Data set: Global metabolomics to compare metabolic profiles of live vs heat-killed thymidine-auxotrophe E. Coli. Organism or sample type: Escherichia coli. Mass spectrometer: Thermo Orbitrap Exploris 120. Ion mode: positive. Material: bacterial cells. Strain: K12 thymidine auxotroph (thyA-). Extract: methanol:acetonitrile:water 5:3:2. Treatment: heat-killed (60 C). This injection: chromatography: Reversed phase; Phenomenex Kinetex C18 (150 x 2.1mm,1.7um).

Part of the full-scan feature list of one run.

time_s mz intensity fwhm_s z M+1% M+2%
37 272.795 3.7e4 1 - - -
37 342.800 3.4e4 1 - - -
37 142.948 6.2e5 3 - - -
37 183.086 3.3e5 1 1 7 -
37 262.907 2.2e5 3 - - -
37 263.027 2.0e5 2 - - -
37 325.027 1.4e5 1 - - -
37 221.042 1.3e5 1 - - -
37 342.847 8.5e4 2 - - -
37 284.889 7.9e4 2 - - -
37 320.865 6.7e4 3 - - -
37 378.944 6.1e4 1 - - -
37 382.986 6.0e4 1 - - -
37 265.024 5.8e4 1 - - -
37 203.053 5.3e4 1 - - -
37 380.941 5.3e4 1 - - -
37 129.055 5.0e4 1 - - -
37 400.806 4.2e4 2 - - -
37 118.086 4.2e5 2 1 5 -
37 149.940 5.6e4 3 - - -
37 147.065 5.1e4 1 - - -
37 328.031 4.6e5 1 1 10 -
37 350.012 1.8e5 1 - - -
37 407.971 4.9e4 1 - - -
37 447.989 4.7e4 1 - - -
37 112.051 4.4e4 1 - - -
37 469.971 4.2e4 1 - - -
37 268.821 3.9e4 3 - - -
38 189.073 9.4e4 2 - - -
38 238.928 6.6e4 6 - - -
38 332.562 5.6e4 1 - - -
38 382.866 4.8e4 3 - - -
38 98.984 7.4e5 1 - - -
39 348.070 5.3e4 2 - - -
39 136.062 1.8e5 1 - - -
39 300.847 8.1e4 1 - - -
39 536.596 6.9e4 1 - - -
39 810.638 7.2e5 1 3 116 -
39 352.042 3.0e5 1 - - -
39 307.033 3.0e5 1 - - -
